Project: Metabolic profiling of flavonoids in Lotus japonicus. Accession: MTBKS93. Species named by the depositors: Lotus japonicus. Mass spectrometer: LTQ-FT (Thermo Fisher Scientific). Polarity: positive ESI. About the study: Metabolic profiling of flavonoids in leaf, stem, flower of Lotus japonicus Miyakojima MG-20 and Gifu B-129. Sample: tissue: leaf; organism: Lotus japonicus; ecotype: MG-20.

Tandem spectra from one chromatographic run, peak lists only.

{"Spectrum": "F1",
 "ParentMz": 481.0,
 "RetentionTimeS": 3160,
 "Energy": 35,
 "ions": [[438.0,0.498],[439.0,0.119],[440.0,1.000],[441.0,0.147],[455.6,0.068],[457.4,0.163]]}

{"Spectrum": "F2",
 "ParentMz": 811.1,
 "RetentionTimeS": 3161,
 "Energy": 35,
 "ions": [[438.0,0.077],[666.2,0.061],[679.8,0.255],[680.4,0.158],[681.1,0.107],[722.4,0.043],[723.1,0.073],[727.9,0.056],[736.6,1.000],[737.5,0.236],[787.8,0.077],[788.5,0.078],[793.2,0.050]]}

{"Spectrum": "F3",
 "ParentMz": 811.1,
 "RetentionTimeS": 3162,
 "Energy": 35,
 "ions": [[438.1,0.106],[666.0,0.177],[667.1,0.065],[680.0,0.688],[681.1,0.170],[722.7,0.218],[727.8,0.070],[728.5,0.061],[736.4,0.951],[737.0,1.000],[737.9,0.082],[788.2,0.249],[789.0,0.062],[792.8,0.043],[793.5,0.113],[801.9,0.080]]}

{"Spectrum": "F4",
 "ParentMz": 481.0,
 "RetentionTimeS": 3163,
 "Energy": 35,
 "ions": [[438.1,0.591],[439.4,0.220],[440.1,1.000],[441.0,0.083],[455.6,0.068],[457.6,0.126]]}

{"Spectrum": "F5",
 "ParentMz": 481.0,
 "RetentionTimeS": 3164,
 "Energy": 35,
 "ions": [[438.0,0.500],[439.0,0.110],[440.0,1.000],[441.0,0.127],[455.6,0.063],[457.6,0.126]]}

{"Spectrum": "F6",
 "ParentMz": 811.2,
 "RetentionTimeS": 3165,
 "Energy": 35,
 "ions": [[438.0,0.106],[665.9,0.070],[666.5,0.052],[680.1,0.503],[680.9,0.142],[722.4,0.081],[723.3,0.087],[736.6,1.000],[737.6,0.247],[788.0,0.202],[793.2,0.100],[801.4,0.041],[802.2,0.055]]}

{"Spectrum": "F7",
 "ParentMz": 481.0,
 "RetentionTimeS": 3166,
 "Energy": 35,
 "ions": [[438.1,0.125],[439.1,0.116],[440.0,1.000],[441.0,0.157],[456.7,0.046],[457.6,0.143]]}

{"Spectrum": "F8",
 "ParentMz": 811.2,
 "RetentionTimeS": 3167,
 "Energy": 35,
 "ions": [[666.0,0.051],[666.7,0.058],[680.0,0.211],[680.8,0.232],[722.5,0.054],[723.3,0.060],[736.8,1.000],[788.1,0.127],[793.3,0.055]]}

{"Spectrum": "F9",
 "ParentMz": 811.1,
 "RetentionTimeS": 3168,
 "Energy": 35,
 "ions": [[308.4,0.047],[438.2,0.120],[666.1,0.214],[679.8,0.412],[680.6,0.489],[681.6,0.052],[722.6,0.183],[723.4,0.046],[727.7,0.070],[736.4,0.937],[737.0,1.000],[738.0,0.088],[788.1,0.323],[789.0,0.091],[792.8,0.042],[793.4,0.101],[794.4,0.045],[801.7,0.137]]}

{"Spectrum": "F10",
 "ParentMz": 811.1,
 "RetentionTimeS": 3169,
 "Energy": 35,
 "ions": [[308.2,0.062],[438.1,0.107],[666.1,0.191],[679.8,0.368],[680.5,0.424],[681.5,0.054],[722.6,0.152],[723.4,0.058],[727.7,0.065],[728.5,0.041],[736.3,0.960],[737.1,1.000],[788.0,0.187],[788.7,0.095],[793.0,0.073],[793.9,0.073],[801.7,0.068]]}

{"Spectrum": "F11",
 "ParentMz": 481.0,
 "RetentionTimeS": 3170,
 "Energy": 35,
 "ions": [[439.1,0.124],[440.0,1.000],[441.0,0.160],[457.6,0.144]]}

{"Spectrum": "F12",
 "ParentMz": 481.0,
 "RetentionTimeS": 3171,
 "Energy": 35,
 "ions": [[439.0,0.123],[440.0,1.000],[441.0,0.177],[457.0,0.051],[457.7,0.110]]}

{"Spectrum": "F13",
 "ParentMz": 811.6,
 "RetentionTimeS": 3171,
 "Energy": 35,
 "ions": [[438.1,0.054],[666.1,0.091],[680.1,0.441],[680.8,0.058],[722.6,0.107],[728.0,0.058],[736.5,1.000],[737.3,0.219],[738.0,0.122],[788.2,0.193],[789.0,0.046],[793.2,0.101],[801.7,0.111],[802.6,0.070]]}

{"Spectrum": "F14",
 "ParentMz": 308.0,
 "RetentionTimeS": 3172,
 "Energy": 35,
 "ions": [[174.9,0.068],[202.1,0.264],[208.1,0.064],[209.1,0.096],[244.0,1.000],[245.0,0.238],[265.9,0.718],[266.9,0.134],[280.0,0.894],[281.1,0.089]]}

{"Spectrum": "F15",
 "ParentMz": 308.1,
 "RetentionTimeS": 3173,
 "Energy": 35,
 "ions": [[174.4,0.047],[175.1,0.078],[201.9,0.363],[208.1,0.149],[209.1,0.183],[238.2,0.043],[244.0,1.000],[245.1,0.353],[246.1,0.173],[266.0,0.847],[267.0,0.177],[268.0,0.080],[280.0,0.978],[281.1,0.192],[282.0,0.164]]}

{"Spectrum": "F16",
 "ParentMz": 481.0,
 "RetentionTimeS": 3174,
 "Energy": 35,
 "ions": [[438.0,0.291],[439.1,0.123],[440.0,1.000],[441.0,0.160],[455.6,0.050],[457.3,0.175]]}

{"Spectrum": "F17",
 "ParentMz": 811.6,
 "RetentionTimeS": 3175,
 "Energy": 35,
 "ions": [[666.0,0.045],[666.8,0.058],[680.0,0.212],[680.8,0.234],[722.5,0.051],[723.1,0.045],[736.8,1.000],[738.0,0.041],[787.9,0.075],[788.6,0.079],[793.3,0.048]]}

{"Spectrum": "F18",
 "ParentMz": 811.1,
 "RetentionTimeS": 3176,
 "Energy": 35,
 "ions": [[438.1,0.041],[665.9,0.057],[666.5,0.050],[680.1,0.398],[681.0,0.085],[722.4,0.046],[723.0,0.064],[736.6,1.000],[737.6,0.203],[788.1,0.131],[789.1,0.062],[793.4,0.050]]}

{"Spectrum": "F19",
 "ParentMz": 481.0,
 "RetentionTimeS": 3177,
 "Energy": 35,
 "ions": [[438.0,0.112],[439.1,0.155],[440.0,1.000],[441.1,0.154],[457.6,0.129]]}

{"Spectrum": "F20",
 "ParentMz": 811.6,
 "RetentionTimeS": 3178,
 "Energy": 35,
 "ions": [[308.2,0.040],[438.0,0.115],[456.1,0.045],[666.0,0.149],[667.1,0.046],[679.8,0.325],[680.6,0.376],[681.5,0.056],[722.6,0.188],[723.4,0.071],[727.7,0.055],[736.4,0.905],[737.1,1.000],[787.8,0.136],[788.6,0.198],[793.2,0.117],[794.1,0.056],[801.7,0.163]]}

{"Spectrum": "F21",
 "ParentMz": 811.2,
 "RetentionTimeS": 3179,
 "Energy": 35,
 "ions": [[438.0,0.104],[456.3,0.043],[666.2,0.168],[679.8,0.387],[680.6,0.499],[681.6,0.042],[722.6,0.185],[723.4,0.046],[727.8,0.071],[736.3,0.928],[737.0,1.000],[738.0,0.084],[787.9,0.202],[788.6,0.153],[792.9,0.055],[793.7,0.094],[801.8,0.115]]}

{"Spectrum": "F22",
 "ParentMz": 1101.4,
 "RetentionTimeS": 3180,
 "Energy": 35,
 "ions": [[339.2,0.040],[485.3,0.122],[486.3,0.086],[607.3,0.098],[632.4,0.044],[647.3,0.192],[648.4,0.052],[665.3,1.000],[666.4,0.145],[834.4,0.042],[891.4,0.056],[892.3,0.122],[1043.4,0.410],[1083.6,0.233],[1084.6,0.084]]}

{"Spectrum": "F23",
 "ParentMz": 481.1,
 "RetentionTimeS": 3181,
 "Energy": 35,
 "ions": [[439.1,0.124],[440.0,1.000],[441.0,0.169],[457.5,0.165]]}

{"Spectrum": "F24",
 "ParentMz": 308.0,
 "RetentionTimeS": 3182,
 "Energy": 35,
 "ions": [[175.0,0.088],[202.0,0.306],[208.1,0.075],[209.1,0.145],[216.1,0.047],[238.1,0.042],[244.0,1.000],[245.1,0.253],[265.9,0.643],[266.9,0.189],[280.0,0.942],[281.0,0.095],[282.1,0.061]]}

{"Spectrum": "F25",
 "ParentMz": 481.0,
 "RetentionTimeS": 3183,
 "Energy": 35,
 "ions": [[439.3,0.203],[440.0,1.000],[441.0,0.146],[457.5,0.159]]}

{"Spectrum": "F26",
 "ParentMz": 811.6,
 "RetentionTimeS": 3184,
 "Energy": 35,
 "ions": [[438.1,0.058],[665.9,0.052],[666.5,0.078],[680.1,0.427],[681.0,0.098],[722.7,0.104],[736.6,1.000],[737.6,0.202],[787.9,0.097],[788.6,0.117],[793.4,0.067],[801.8,0.120]]}

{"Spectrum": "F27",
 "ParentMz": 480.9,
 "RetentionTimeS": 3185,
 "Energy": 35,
 "ions": [[438.1,0.460],[439.4,0.198],[440.1,1.000],[441.0,0.165],[455.7,0.057],[457.5,0.158]]}

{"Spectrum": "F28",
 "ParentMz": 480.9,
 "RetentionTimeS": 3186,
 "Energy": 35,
 "ions": [[438.1,0.528],[439.1,0.126],[440.0,1.000],[441.0,0.153],[455.5,0.081],[456.8,0.053],[457.6,0.122]]}

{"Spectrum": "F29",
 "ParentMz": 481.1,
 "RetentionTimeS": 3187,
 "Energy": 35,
 "ions": [[439.1,0.124],[440.0,1.000],[441.0,0.164],[457.3,0.188]]}

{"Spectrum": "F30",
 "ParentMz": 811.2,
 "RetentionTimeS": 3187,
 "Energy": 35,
 "ions": [[438.0,0.048],[666.1,0.103],[679.8,0.253],[680.6,0.284],[723.0,0.074],[736.6,1.000],[737.5,0.206],[787.8,0.081],[788.5,0.129],[793.2,0.058],[801.8,0.055]]}

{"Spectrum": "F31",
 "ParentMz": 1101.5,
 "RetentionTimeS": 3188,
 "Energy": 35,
 "ions": [[339.2,0.046],[485.4,0.154],[486.3,0.088],[607.3,0.108],[632.4,0.050],[647.4,0.234],[648.3,0.064],[665.3,1.000],[666.3,0.254],[745.4,0.042],[859.3,0.045],[892.4,0.152],[988.5,0.041],[1043.4,0.354],[1044.5,0.061],[1083.5,0.200],[1084.6,0.107]]}

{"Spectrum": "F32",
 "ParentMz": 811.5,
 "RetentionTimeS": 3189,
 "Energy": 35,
 "ions": [[438.0,0.059],[666.1,0.106],[680.1,0.405],[681.0,0.104],[722.4,0.060],[723.1,0.078],[736.6,1.000],[737.5,0.199],[788.1,0.200],[789.2,0.055],[793.1,0.059],[802.0,0.088]]}

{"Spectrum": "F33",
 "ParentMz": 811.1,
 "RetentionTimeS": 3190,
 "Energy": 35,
 "ions": [[438.0,0.050],[666.1,0.101],[679.8,0.251],[680.6,0.319],[722.7,0.146],[727.7,0.050],[736.6,1.000],[737.5,0.180],[787.9,0.096],[788.7,0.101],[793.3,0.065],[801.7,0.052]]}

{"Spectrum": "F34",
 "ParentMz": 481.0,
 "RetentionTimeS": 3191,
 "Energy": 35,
 "ions": [[438.1,0.368],[439.2,0.158],[440.0,1.000],[441.0,0.163],[455.7,0.057],[457.6,0.148]]}

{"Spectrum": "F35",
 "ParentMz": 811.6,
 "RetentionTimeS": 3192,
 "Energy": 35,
 "ions": [[308.3,0.044],[437.9,0.059],[666.0,0.140],[679.8,0.273],[680.5,0.332],[681.5,0.049],[722.6,0.144],[728.2,0.043],[736.3,0.642],[737.0,1.000],[788.1,0.263],[788.9,0.052],[793.3,0.054],[801.4,0.043],[802.1,0.131]]}

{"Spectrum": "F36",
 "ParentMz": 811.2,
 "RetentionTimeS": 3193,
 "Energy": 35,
 "ions": [[438.0,0.068],[666.0,0.105],[680.1,0.429],[681.0,0.114],[722.6,0.100],[723.7,0.041],[728.0,0.041],[736.6,1.000],[737.5,0.203],[787.9,0.082],[788.6,0.108],[793.1,0.068],[794.0,0.046],[801.8,0.086]]}

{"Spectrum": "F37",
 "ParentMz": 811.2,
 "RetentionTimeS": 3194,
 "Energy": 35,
 "ions": [[438.1,0.053],[666.0,0.090],[680.1,0.451],[681.1,0.106],[722.4,0.064],[723.0,0.093],[736.6,1.000],[737.5,0.192],[788.1,0.158],[789.1,0.067],[793.4,0.080],[801.7,0.087]]}

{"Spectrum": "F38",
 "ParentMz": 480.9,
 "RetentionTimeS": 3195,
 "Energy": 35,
 "ions": [[438.1,0.365],[439.1,0.133],[440.0,1.000],[441.0,0.150],[455.6,0.059],[457.4,0.179]]}

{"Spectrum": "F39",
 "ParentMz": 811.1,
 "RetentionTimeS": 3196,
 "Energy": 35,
 "ions": [[438.0,0.081],[666.1,0.182],[667.0,0.040],[680.1,0.708],[681.1,0.149],[722.4,0.128],[723.1,0.110],[727.6,0.060],[736.4,1.000],[737.1,0.932],[787.9,0.163],[788.6,0.165],[793.2,0.103],[794.1,0.064],[801.5,0.052],[802.2,0.069]]}

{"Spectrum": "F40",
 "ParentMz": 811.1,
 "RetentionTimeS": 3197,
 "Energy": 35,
 "ions": [[438.1,0.064],[666.1,0.117],[680.1,0.433],[681.1,0.105],[722.6,0.105],[736.6,1.000],[737.6,0.180],[788.1,0.152],[789.1,0.059],[793.3,0.053],[801.6,0.058]]}

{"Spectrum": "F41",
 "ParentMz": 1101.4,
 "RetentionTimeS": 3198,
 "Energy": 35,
 "ions": [[339.2,0.054],[485.4,0.122],[486.3,0.101],[504.4,0.049],[607.3,0.100],[632.4,0.053],[647.3,0.240],[648.3,0.050],[665.3,1.000],[666.3,0.184],[745.3,0.043],[834.4,0.045],[859.4,0.047],[891.4,0.044],[892.4,0.157],[1043.4,0.383],[1083.6,0.213],[1084.7,0.089]]}

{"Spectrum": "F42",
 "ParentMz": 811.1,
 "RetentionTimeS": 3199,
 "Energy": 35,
 "ions": [[308.2,0.072],[438.2,0.143],[455.9,0.055],[626.4,0.064],[666.0,0.172],[666.7,0.069],[680.1,0.792],[681.1,0.159],[722.7,0.165],[723.4,0.075],[727.8,0.076],[728.6,0.051],[736.4,0.981],[737.0,1.000],[737.9,0.103],[788.0,0.310],[788.9,0.143],[793.0,0.102]]}

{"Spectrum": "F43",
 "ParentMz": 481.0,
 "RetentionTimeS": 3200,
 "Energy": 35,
 "ions": [[438.0,0.355],[439.0,0.117],[440.0,1.000],[441.0,0.145],[455.6,0.053],[456.7,0.046],[457.6,0.127]]}

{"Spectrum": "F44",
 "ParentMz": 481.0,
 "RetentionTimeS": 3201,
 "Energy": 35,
 "ions": [[439.2,0.149],[440.0,1.000],[441.1,0.174],[456.7,0.041],[457.6,0.137]]}

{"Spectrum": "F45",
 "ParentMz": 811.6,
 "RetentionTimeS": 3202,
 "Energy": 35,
 "ions": [[438.1,0.062],[666.1,0.103],[680.0,0.406],[681.1,0.093],[722.6,0.107],[736.6,1.000],[737.5,0.225],[788.1,0.185],[789.2,0.044],[793.6,0.087],[801.8,0.117]]}

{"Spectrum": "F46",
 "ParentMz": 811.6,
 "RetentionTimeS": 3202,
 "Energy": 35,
 "ions": [[438.1,0.060],[666.1,0.081],[680.1,0.414],[681.0,0.104],[722.7,0.080],[736.6,1.000],[737.5,0.229],[788.1,0.164],[789.2,0.046],[793.3,0.064],[801.8,0.107]]}

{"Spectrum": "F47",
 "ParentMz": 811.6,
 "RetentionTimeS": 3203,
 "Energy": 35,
 "ions": [[438.1,0.046],[666.2,0.086],[680.2,0.362],[681.1,0.088],[722.5,0.047],[723.3,0.069],[736.8,1.000],[738.1,0.044],[788.1,0.142],[793.2,0.052],[801.8,0.062]]}

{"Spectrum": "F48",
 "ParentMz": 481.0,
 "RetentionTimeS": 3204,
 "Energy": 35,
 "ions": [[439.0,0.131],[440.0,1.000],[440.9,0.155],[456.9,0.060],[457.7,0.131]]}

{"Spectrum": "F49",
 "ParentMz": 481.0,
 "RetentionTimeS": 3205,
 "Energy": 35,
 "ions": [[439.0,0.125],[440.0,1.000],[441.0,0.166],[457.5,0.159]]}

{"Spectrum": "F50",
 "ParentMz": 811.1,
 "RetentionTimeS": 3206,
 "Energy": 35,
 "ions": [[666.0,0.062],[680.1,0.355],[681.0,0.094],[722.7,0.095],[736.6,1.000],[737.6,0.158],[788.0,0.108],[789.0,0.044],[793.3,0.049]]}

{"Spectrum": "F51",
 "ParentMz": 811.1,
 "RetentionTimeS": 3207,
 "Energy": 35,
 "ions": [[437.9,0.081],[665.8,0.096],[666.5,0.124],[680.1,0.735],[681.2,0.181],[722.4,0.088],[723.0,0.132],[727.7,0.079],[736.4,0.950],[737.1,1.000],[787.8,0.143],[788.5,0.183],[793.2,0.059],[793.8,0.077],[801.8,0.129]]}

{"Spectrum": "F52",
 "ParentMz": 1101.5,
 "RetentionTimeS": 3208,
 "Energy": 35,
 "ions": [[339.3,0.050],[485.2,0.122],[486.3,0.115],[607.3,0.135],[632.1,0.042],[647.3,0.203],[648.3,0.062],[665.2,1.000],[666.4,0.279],[745.3,0.040],[859.3,0.054],[874.3,0.041],[892.4,0.150],[1043.4,0.400],[1044.4,0.103],[1083.6,0.223],[1084.6,0.093]]}

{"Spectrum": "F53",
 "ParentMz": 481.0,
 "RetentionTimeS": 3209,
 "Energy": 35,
 "ions": [[438.0,0.081],[439.2,0.156],[440.0,1.000],[441.0,0.145],[456.7,0.047],[457.6,0.136]]}

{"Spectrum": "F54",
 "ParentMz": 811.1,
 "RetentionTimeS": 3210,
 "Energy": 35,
 "ions": [[438.0,0.063],[666.1,0.094],[679.8,0.247],[680.6,0.275],[722.4,0.083],[723.2,0.071],[727.7,0.045],[736.6,1.000],[737.5,0.199],[787.8,0.096],[788.5,0.145],[793.1,0.082],[801.7,0.055]]}

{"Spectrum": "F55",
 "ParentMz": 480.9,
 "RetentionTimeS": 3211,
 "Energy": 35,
 "ions": [[438.0,0.052],[439.2,0.181],[440.0,1.000],[441.0,0.161],[457.4,0.179]]}

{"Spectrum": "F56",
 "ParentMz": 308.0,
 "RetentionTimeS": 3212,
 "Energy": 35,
 "ions": [[175.0,0.161],[202.1,0.394],[203.0,0.041],[208.1,0.077],[209.1,0.106],[223.1,0.066],[244.0,0.936],[245.0,0.273],[246.1,0.056],[265.9,0.747],[266.9,0.144],[280.1,1.000],[281.1,0.129]]}

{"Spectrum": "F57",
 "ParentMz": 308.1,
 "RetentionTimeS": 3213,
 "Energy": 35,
 "ions": [[175.0,0.111],[202.0,0.328],[208.1,0.085],[209.1,0.109],[244.1,1.000],[245.1,0.236],[265.9,0.642],[266.9,0.089],[280.0,0.977],[281.1,0.110]]}

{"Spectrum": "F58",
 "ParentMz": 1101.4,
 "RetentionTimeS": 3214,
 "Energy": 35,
 "ions": [[339.2,0.061],[485.6,0.116],[486.4,0.076],[607.3,0.120],[632.3,0.049],[647.2,0.263],[648.4,0.063],[665.2,1.000],[666.3,0.292],[834.4,0.067],[892.3,0.096],[971.5,0.040],[1043.3,0.435],[1044.1,0.129],[1083.4,0.195],[1084.5,0.113]]}

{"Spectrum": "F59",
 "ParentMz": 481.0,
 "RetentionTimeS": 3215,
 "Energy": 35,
 "ions": [[438.1,0.396],[439.1,0.116],[440.0,1.000],[441.0,0.146],[455.5,0.060],[457.4,0.173]]}

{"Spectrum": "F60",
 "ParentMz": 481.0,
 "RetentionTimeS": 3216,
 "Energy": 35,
 "ions": [[438.1,0.277],[439.0,0.129],[440.0,1.000],[441.0,0.156],[455.6,0.050],[457.4,0.175]]}

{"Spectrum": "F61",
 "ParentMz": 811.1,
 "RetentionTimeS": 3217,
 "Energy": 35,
 "ions": [[308.3,0.057],[438.1,0.090],[456.2,0.052],[665.8,0.078],[666.5,0.098],[680.1,0.770],[681.0,0.176],[722.4,0.170],[723.0,0.154],[727.7,0.067],[736.3,1.000],[737.0,0.988],[738.0,0.068],[788.1,0.335],[789.1,0.091],[792.8,0.041],[793.6,0.102],[801.8,0.095]]}

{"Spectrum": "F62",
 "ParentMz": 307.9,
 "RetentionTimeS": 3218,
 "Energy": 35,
 "ions": [[175.1,0.124],[202.0,0.307],[208.1,0.079],[209.2,0.099],[244.1,0.923],[245.0,0.259],[265.9,0.652],[266.9,0.143],[280.0,1.000],[281.1,0.140]]}

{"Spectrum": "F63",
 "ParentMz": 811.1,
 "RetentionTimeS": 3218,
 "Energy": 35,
 "ions": [[437.9,0.056],[666.1,0.090],[679.8,0.250],[680.6,0.294],[681.5,0.048],[722.4,0.069],[723.1,0.051],[727.7,0.050],[736.6,1.000],[737.5,0.203],[787.9,0.097],[788.6,0.093],[793.2,0.057],[794.0,0.045],[801.8,0.086]]}

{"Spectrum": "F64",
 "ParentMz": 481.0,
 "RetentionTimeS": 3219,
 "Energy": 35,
 "ions": [[439.1,0.167],[440.0,1.000],[441.1,0.179],[457.5,0.166]]}

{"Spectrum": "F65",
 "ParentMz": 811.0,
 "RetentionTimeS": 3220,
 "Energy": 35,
 "ions": [[308.2,0.043],[438.1,0.091],[456.1,0.047],[666.1,0.150],[667.0,0.060],[679.9,0.380],[680.5,0.463],[681.7,0.046],[722.6,0.166],[723.6,0.061],[727.8,0.089],[736.4,0.981],[737.1,1.000],[788.1,0.293],[789.1,0.070],[792.7,0.045],[793.6,0.120],[801.7,0.083]]}

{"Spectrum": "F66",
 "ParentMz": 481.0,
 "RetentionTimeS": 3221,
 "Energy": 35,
 "ions": [[439.2,0.220],[440.0,1.000],[441.0,0.185],[456.9,0.069],[457.6,0.121]]}

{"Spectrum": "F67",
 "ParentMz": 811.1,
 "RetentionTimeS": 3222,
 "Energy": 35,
 "ions": [[438.0,0.049],[666.1,0.098],[679.9,0.261],[680.6,0.261],[722.7,0.117],[736.6,1.000],[737.5,0.206],[788.1,0.164],[793.6,0.058],[801.8,0.051]]}

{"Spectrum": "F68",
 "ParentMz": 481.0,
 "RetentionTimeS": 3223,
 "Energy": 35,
 "ions": [[437.9,0.047],[439.0,0.105],[440.0,1.000],[441.0,0.155],[457.4,0.166]]}

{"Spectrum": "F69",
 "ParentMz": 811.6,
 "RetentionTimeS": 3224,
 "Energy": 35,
 "ions": [[438.0,0.055],[665.9,0.066],[666.6,0.046],[679.8,0.205],[680.5,0.235],[681.5,0.043],[722.6,0.102],[727.6,0.042],[736.6,1.000],[737.6,0.217],[787.8,0.087],[788.6,0.114],[793.1,0.062],[794.1,0.047],[801.7,0.148]]}

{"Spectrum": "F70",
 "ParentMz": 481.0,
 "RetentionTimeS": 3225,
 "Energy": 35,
 "ions": [[438.9,0.125],[440.0,1.000],[441.1,0.137],[457.5,0.197]]}

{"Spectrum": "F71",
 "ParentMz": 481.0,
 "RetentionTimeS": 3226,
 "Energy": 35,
 "ions": [[439.0,0.127],[440.0,1.000],[441.1,0.147],[456.8,0.056],[457.6,0.129]]}

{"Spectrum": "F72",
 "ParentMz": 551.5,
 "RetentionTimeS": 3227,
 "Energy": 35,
 "ions": [[185.1,0.041],[210.2,0.121],[211.1,0.080],[243.2,0.069],[324.2,1.000],[325.3,0.178],[389.7,0.058],[412.3,0.051],[438.3,0.206],[485.6,0.054],[494.8,0.169],[495.4,0.130],[499.9,0.046],[542.3,0.065]]}

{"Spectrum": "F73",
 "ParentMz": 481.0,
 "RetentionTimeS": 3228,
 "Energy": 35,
 "ions": [[439.4,0.226],[440.0,1.000],[441.0,0.177],[456.9,0.062],[457.7,0.173]]}

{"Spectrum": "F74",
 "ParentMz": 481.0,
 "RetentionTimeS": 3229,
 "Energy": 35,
 "ions": [[438.0,0.290],[439.0,0.120],[440.0,1.000],[441.0,0.136],[455.6,0.048],[457.4,0.166]]}
